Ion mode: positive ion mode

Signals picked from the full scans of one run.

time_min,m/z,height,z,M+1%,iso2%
16.59,610.163,1.4e3,1,61,47
16.59,624.177,2.2e2,-,-,-
16.59,508.465,1.4e2,-,-,-
16.59,634.593,1.4e2,-,-,-
16.61,586.471,1.4e2,-,-,-
16.62,614.481,2.2e2,-,-,-
16.62,569.460,1.4e2,-,-,-
16.63,529.403,2.0e2,-,-,-
16.63,572.446,1.9e2,-,-,-
16.63,526.421,1.7e2,-,-,-
16.63,494.437,1.4e2,-,-,-
16.63,498.383,1.5e2,-,-,-
16.64,485.371,1.9e2,-,-,-
16.65,441.346,1.6e2,-,-,-
16.66,480.419,1.9e2,-,-,-
16.67,391.270,1.8e3,-,-,-
16.67,392.278,6.2e2,-,-,-
16.67,413.254,5.0e2,1,30,-
16.67,149.021,4.3e2,1,12,-
16.67,803.515,2.4e2,-,-,-
16.67,167.033,1.6e2,-,-,-
16.67,445.308,1.5e2,-,-,-
16.68,279.155,2.7e2,-,-,-
16.68,393.290,2.5e2,-,-,-
16.69,371.304,2.6e2,-,-,-
16.69,445.315,1.4e2,-,-,-
16.72,538.502,1.9e2,-,-,-
16.72,588.523,1.4e2,1,60,-
16.73,563.490,1.4e2,-,-,-
16.75,608.578,1.6e2,-,-,-
16.77,496.453,1.4e2,-,-,-
16.78,636.604,1.5e2,-,-,-
16.78,588.519,1.4e2,-,-,-
16.79,590.540,1.7e2,-,-,-
16.82,592.549,2.0e2,1,59,-
16.83,572.424,1.4e2,-,-,-
16.84,524.473,2.1e2,-,-,-
16.84,576.524,1.7e2,-,-,-
16.84,656.535,1.6e2,-,-,-
16.84,612.495,1.5e2,-,-,-
16.85,658.497,2.1e2,-,-,-
16.85,574.498,1.4e2,-,-,-
16.86,538.509,1.9e2,-,-,-
16.86,489.364,1.4e2,-,-,-
16.87,536.147,1.2e3,1,55,40
16.88,538.505,1.8e2,-,-,-
16.89,529.405,1.4e2,-,-,-
16.90,564.523,2.1e2,-,-,-
16.90,573.454,1.4e2,-,-,-
16.90,454.359,1.4e2,-,-,-
16.92,561.467,1.4e2,-,-,-
16.93,580.548,1.9e2,-,-,-
16.94,646.587,1.4e2,-,-,-
16.95,789.446,1.8e2,-,-,-
16.95,712.432,1.6e2,-,-,-
16.95,764.500,7.0e3,1,44,13
16.95,585.430,1.7e3,1,44,-
16.95,778.517,1.3e3,1,42,18
16.95,769.458,1.3e3,1,49,16
16.95,738.450,1.0e3,1,42,14
16.95,779.517,6.9e2,1,34,-
16.95,1510.967,6.9e2,1,95,50
16.95,834.541,6.8e2,1,57,30
16.95,698.421,6.1e2,1,41,-
16.95,790.509,4.2e2,1,55,-
16.95,808.519,3.6e2,1,57,52
16.95,1515.923,3.5e2,1,92,53
16.95,658.398,3.3e2,1,39,-
16.95,848.549,3.1e2,1,45,-
16.95,743.409,3.0e2,1,47,20
16.95,747.477,2.8e2,1,56,-
16.95,703.389,2.6e2,1,47,-
16.95,831.540,2.4e2,1,67,-
16.95,815.492,2.4e2,-,-,-
16.95,752.465,2.3e2,1,57,-
16.95,772.457,2.3e2,1,37,-
16.95,847.534,2.3e2,-,-,-
16.95,817.521,1.9e2,1,47,-
16.95,732.429,1.8e2,-,-,-
16.95,692.397,1.7e2,-,-,-
16.95,567.431,1.6e2,-,-,-
16.95,648.599,1.6e2,-,-,-
16.95,672.407,1.4e2,-,-,-
16.96,720.389,4.1e2,1,46,-
16.96,792.533,3.5e2,1,50,-
16.96,785.432,3.2e2,1,71,-
16.96,760.418,3.0e2,1,42,-
16.96,800.450,2.5e2,1,53,23
16.96,608.574,1.8e2,-,-,-
16.96,618.569,1.7e2,-,-,-
16.96,663.365,1.7e2,-,-,-
16.96,782.469,1.4e2,-,-,-
16.96,335.263,1.4e2,-,-,-
16.98,1084.795,4.3e2,1,85,33
17.00,702.191,1.6e2,-,-,-
17.01,338.309,2.5e3,-,-,-
17.01,675.649,2.1e3,1,52,15
17.01,339.331,1.8e3,-,-,-
17.01,338.865,8.1e2,-,-,-
17.01,321.308,3.1e2,-,-,-
17.01,338.617,3.0e2,-,-,-
17.01,340.351,2.8e2,-,-,-
17.02,228.192,3.5e2,1,20,-
17.02,656.545,1.7e2,-,-,-
17.02,542.418,1.5e2,-,-,-
17.03,338.777,6.8e2,-,-,-
17.03,468.394,1.8e2,-,-,-
17.04,954.575,5.8e2,1,62,22
17.04,959.532,3.1e2,1,65,30
17.04,312.320,1.6e2,-,-,-
17.04,589.503,1.4e2,-,-,-
17.05,454.387,2.5e2,-,-,-
17.05,576.520,2.2e2,-,-,-
17.05,604.554,2.0e2,-,-,-
17.05,526.416,1.9e2,-,-,-
17.05,602.538,1.5e2,-,-,-
17.05,601.489,1.4e2,-,-,-
17.06,614.481,2.7e2,-,-,-
17.06,570.448,2.4e2,-,-,-
17.06,636.603,1.6e2,-,-,-
17.06,571.450,1.6e2,-,-,-
17.06,612.510,1.5e2,-,-,-
17.06,560.491,1.5e2,-,-,-
17.07,618.565,2.2e2,-,-,-
17.07,758.195,1.4e2,-,-,-
17.08,580.555,2.3e2,-,-,-
17.08,607.549,1.8e2,-,-,-
17.08,602.534,1.6e2,-,-,-
17.08,573.454,1.6e2,-,-,-
17.08,438.370,1.4e2,-,-,-
17.08,670.565,1.4e2,-,-,-
17.08,535.476,1.4e2,-,-,-
17.09,634.593,2.1e2,-,-,-
17.09,582.566,1.9e2,-,-,-
17.09,556.433,1.6e2,-,-,-
17.09,574.507,1.6e2,-,-,-
17.09,494.443,1.5e2,-,-,-
17.10,440.348,2.8e2,-,-,-
17.10,592.554,2.4e2,-,-,-
17.10,524.486,2.2e2,-,-,-
17.10,656.540,1.8e2,1,65,-
17.10,565.514,1.4e2,-,-,-
17.11,632.576,2.0e2,-,-,-
17.11,568.557,1.6e2,-,-,-
17.11,512.397,1.6e2,-,-,-
17.11,549.481,1.5e2,-,-,-
17.12,596.582,1.8e2,-,-,-
17.12,616.553,1.4e2,-,-,-
17.12,591.529,1.4e2,-,-,-
17.12,484.371,3.0e2,-,-,-
17.12,614.489,2.7e2,-,-,-
17.12,528.400,2.6e2,-,-,-
17.13,578.538,2.4e2,-,-,-
17.13,604.550,2.2e2,-,-,-
17.14,529.411,1.7e2,-,-,-
17.14,537.491,1.4e2,-,-,-
17.15,482.409,2.3e2,-,-,-
17.15,548.493,2.0e2,-,-,-
17.15,510.472,1.7e2,-,-,-
17.15,396.324,1.6e2,-,-,-
17.15,480.419,1.4e2,-,-,-
17.16,572.446,2.3e2,-,-,-
17.16,702.517,1.5e2,-,-,-
17.16,601.495,1.4e2,-,-,-
17.17,550.507,2.5e2,-,-,-
17.17,606.567,2.5e2,-,-,-
17.17,526.414,1.8e2,-,-,-
17.17,506.447,1.4e2,-,-,-
17.17,452.388,1.4e2,-,-,-
17.17,636.611,1.7e2,-,-,-
17.17,520.463,1.7e2,-,-,-
17.17,542.420,1.5e2,-,-,-
17.17,644.582,1.5e2,-,-,-
17.17,565.521,1.4e2,-,-,-
17.18,700.551,1.4e2,-,-,-
17.19,620.581,2.2e2,-,-,-
17.19,573.451,1.6e2,-,-,-
17.19,593.548,1.6e2,-,-,-
17.20,566.536,2.2e2,1,44,-
17.20,615.495,1.8e2,-,-,-
17.20,642.542,1.4e2,-,-,-
17.20,535.471,1.4e2,-,-,-
17.21,764.507,7.7e2,1,40,14
17.21,763.488,6.7e2,-,-,-
17.21,750.496,4.0e2,-,-,-
17.21,551.503,1.5e2,-,-,-
17.22,663.435,3.8e2,1,47,-
17.22,694.474,3.0e2,1,56,17
17.22,708.488,2.9e2,-,-,-
17.22,646.594,1.8e2,-,-,-
17.22,510.478,1.7e2,-,-,-
17.22,577.512,1.4e2,-,-,-
17.23,522.480,1.9e2,-,-,-
17.23,709.501,1.7e2,-,-,-
17.23,571.454,1.6e2,-,-,-
17.23,551.496,1.5e2,-,-,-
17.23,498.387,1.7e2,-,-,-
17.23,684.565,1.4e2,-,-,-
17.24,552.522,2.4e2,1,41,-
17.24,538.506,2.3e2,-,-,-
17.24,419.311,1.9e2,-,-,-
17.24,568.548,1.7e2,-,-,-
17.24,616.550,1.6e2,1,50,-
17.25,614.477,2.2e2,-,-,-
17.25,590.536,2.0e2,-,-,-
17.25,586.477,1.9e2,-,-,-
17.25,540.527,1.5e2,-,-,-
17.25,438.369,1.4e2,-,-,-
17.26,542.419,1.8e2,-,-,-
17.26,560.491,1.6e2,-,-,-
17.26,563.496,1.5e2,-,-,-
17.26,546.479,1.4e2,-,-,-
17.27,572.441,2.2e2,-,-,-
17.27,612.510,1.4e2,-,-,-
17.28,684.178,6.7e2,1,64,49
17.28,587.485,1.4e2,-,-,-
17.29,622.597,2.0e2,-,-,-
17.29,698.193,2.0e2,1,68,55
17.29,602.529,1.6e2,-,-,-
17.29,568.557,1.5e2,-,-,-
17.29,664.637,1.4e2,-,-,-
17.30,576.518,2.2e2,-,-,-
17.30,636.603,1.7e2,-,-,-
17.31,584.481,1.6e2,-,-,-
17.31,556.442,1.6e2,-,-,-
17.31,612.502,1.4e2,-,-,-
17.32,592.550,2.2e2,-,-,-
17.33,574.503,1.7e2,-,-,-
17.33,650.625,1.5e2,-,-,-
17.33,605.541,1.5e2,-,-,-
17.34,564.521,2.6e2,-,-,-
17.34,454.369,2.1e2,-,-,-
17.34,510.474,1.7e2,-,-,-
17.34,607.559,1.6e2,-,-,-
17.34,549.478,1.4e2,-,-,-
17.34,573.460,1.7e2,-,-,-
17.34,702.524,1.6e2,-,-,-
17.34,662.611,1.4e2,-,-,-
17.35,594.568,2.3e2,-,-,-
17.35,536.494,2.0e2,-,-,-
17.35,551.497,1.5e2,-,-,-
17.36,563.493,1.5e2,-,-,-
17.36,591.530,1.5e2,-,-,-
17.36,660.605,1.4e2,-,-,-
17.37,608.580,2.2e2,-,-,-
17.37,628.526,1.6e2,-,-,-
17.37,699.578,1.4e2,-,-,-
17.37,610.602,1.4e2,1,55,-
17.39,562.507,2.2e2,-,-,-
17.39,860.635,1.5e2,1,55,-
17.39,498.382,1.5e2,-,-,-
17.40,636.610,1.9e2,-,-,-
17.41,766.515,3.1e2,1,60,-
17.41,816.607,2.1e2,1,51,-
17.41,771.475,1.9e2,-,-,-
17.41,596.584,1.6e2,-,-,-
17.41,612.511,1.6e2,-,-,-
17.41,587.461,1.4e2,-,-,-
17.42,700.576,1.9e2,-,-,-
17.42,602.537,1.6e2,-,-,-
17.43,772.581,3.0e2,1,46,-
17.43,482.412,2.0e2,-,-,-
17.43,648.608,1.8e2,-,-,-
17.43,660.609,1.5e2,-,-,-
17.44,582.569,1.5e2,-,-,-
17.45,454.363,1.8e2,-,-,-
17.46,792.531,2.1e3,1,50,15
17.46,797.488,9.5e2,1,52,-
17.46,806.546,4.4e2,-,-,-
17.46,766.482,3.9e2,-,-,-
17.46,614.479,3.6e2,-,-,-
17.46,728.564,3.3e2,1,46,-
17.46,684.545,3.2e2,-,-,-
17.46,771.441,2.4e2,-,-,-
17.46,726.452,2.1e2,-,-,-
17.46,862.573,2.1e2,-,-,-
17.46,813.459,2.1e2,-,-,-
17.46,748.421,2.0e2,-,-,-
17.46,731.416,1.7e2,-,-,-
17.46,729.577,1.5e2,-,-,-
17.46,753.379,1.5e2,-,-,-
17.46,788.444,1.4e2,-,-,-
17.47,613.472,3.7e2,-,-,-
17.47,440.354,2.6e2,-,-,-
17.47,454.373,2.0e2,-,-,-
17.47,556.434,1.5e2,-,-,-
17.48,529.406,1.7e2,-,-,-
17.48,410.338,1.6e2,-,-,-
17.48,574.506,1.5e2,-,-,-
17.48,698.583,1.4e2,-,-,-
17.49,685.549,1.8e2,-,-,-
17.49,510.477,1.7e2,-,-,-
17.49,586.474,1.7e2,-,-,-
17.49,662.622,1.5e2,-,-,-
17.49,523.475,1.4e2,-,-,-
17.50,640.524,3.1e2,1,51,-
17.50,521.452,1.4e2,-,-,-
17.50,624.612,1.6e2,-,-,-
17.50,597.490,1.5e2,-,-,-
17.50,561.476,1.4e2,-,-,-
17.51,656.551,1.5e2,-,-,-
17.51,540.523,1.4e2,-,-,-
17.52,596.495,2.8e2,-,-,-
17.52,650.623,1.5e2,-,-,-
17.52,509.457,1.4e2,-,-,-
17.53,596.489,2.1e2,-,-,-
17.53,494.445,1.5e2,-,-,-
17.53,513.397,1.4e2,-,-,-
17.54,590.527,2.0e2,-,-,-
17.54,570.456,1.9e2,-,-,-
17.54,557.433,1.7e2,-,-,-
17.54,642.544,1.6e2,-,-,-
17.54,588.515,1.6e2,-,-,-
17.54,598.502,1.4e2,-,-,-
17.55,576.520,2.0e2,-,-,-
17.55,573.455,1.7e2,-,-,-
17.55,700.589,1.7e2,-,-,-
17.55,571.454,1.5e2,-,-,-
17.55,556.440,1.5e2,-,-,-
17.55,513.405,1.4e2,-,-,-
17.55,577.518,1.4e2,-,-,-
17.55,563.508,1.4e2,-,-,-
17.55,464.401,1.4e2,-,-,-
17.56,566.529,2.5e2,1,43,-
17.56,522.472,2.1e2,-,-,-
17.56,565.510,1.6e2,-,-,-
17.56,468.397,1.8e2,-,-,-
17.56,699.573,1.5e2,-,-,-
17.58,670.566,1.6e2,-,-,-
17.58,542.426,1.5e2,-,-,-
17.58,615.495,1.4e2,-,-,-
17.59,102.127,2.2e2,-,-,-
17.61,650.613,1.6e2,-,-,-
17.61,357.252,2.0e2,1,32,-
17.61,487.364,1.5e2,-,-,-
17.61,273.162,1.4e2,-,-,-
17.62,401.277,2.4e2,1,24,-
17.62,622.592,2.1e2,-,-,-
17.62,776.197,1.8e2,1,73,59
17.62,531.412,1.8e2,-,-,-
17.63,445.308,2.1e2,-,-,-
17.64,534.471,1.7e2,-,-,-
17.66,547.467,1.4e2,-,-,-
17.68,548.492,2.0e2,-,-,-
17.68,507.442,1.5e2,-,-,-
17.68,546.475,1.5e2,-,-,-
17.68,650.625,1.4e2,-,-,-
17.68,660.610,1.4e2,-,-,-
17.69,531.422,1.6e2,-,-,-
17.69,571.457,1.5e2,-,-,-
17.69,492.430,1.4e2,-,-,-
17.70,552.518,2.2e2,-,-,-
17.70,536.490,1.9e2,-,-,-
17.70,602.535,1.7e2,-,-,-
17.70,684.572,1.7e2,-,-,-
17.70,452.395,1.4e2,-,-,-
17.71,606.563,2.4e2,-,-,-
17.71,620.578,2.3e2,-,-,-
17.71,588.522,1.8e2,-,-,-
17.71,542.423,1.6e2,-,-,-
17.71,523.471,1.4e2,-,-,-
17.71,469.395,1.4e2,-,-,-
17.71,452.391,1.4e2,-,-,-
17.72,614.489,2.3e2,-,-,-
17.72,630.562,1.6e2,-,-,-
17.72,573.460,1.5e2,-,-,-
17.72,535.472,1.5e2,-,-,-
17.72,644.576,1.4e2,-,-,-
17.72,590.530,2.1e2,-,-,-
17.72,588.514,1.7e2,-,-,-
17.72,487.370,1.4e2,-,-,-
17.72,455.379,1.4e2,-,-,-
17.73,454.370,2.3e2,-,-,-
17.73,572.447,2.3e2,-,-,-
17.73,564.524,2.1e2,-,-,-
17.73,594.568,2.0e2,1,50,-
17.73,634.594,2.0e2,-,-,-
17.73,622.597,2.0e2,-,-,-
17.73,507.436,1.7e2,-,-,-
17.73,656.551,1.6e2,-,-,-
17.73,563.498,1.5e2,-,-,-
17.73,556.439,1.4e2,-,-,-
17.73,616.556,1.4e2,-,-,-
17.73,505.425,1.4e2,-,-,-
17.74,590.538,2.2e2,-,-,-
17.74,566.535,2.1e2,-,-,-
17.74,700.578,1.9e2,-,-,-
17.74,468.396,1.9e2,-,-,-
17.74,529.413,1.7e2,-,-,-
17.74,574.504,1.7e2,-,-,-
17.74,605.539,1.5e2,-,-,-
17.74,396.322,1.5e2,-,-,-
17.75,632.578,2.0e2,-,-,-
17.75,508.465,1.9e2,-,-,-
17.75,538.511,1.8e2,-,-,-
17.75,534.478,1.8e2,-,-,-
17.75,366.310,1.5e2,-,-,-
17.75,509.450,1.4e2,-,-,-
17.76,576.520,2.0e2,-,-,-
17.76,524.491,2.0e2,-,-,-
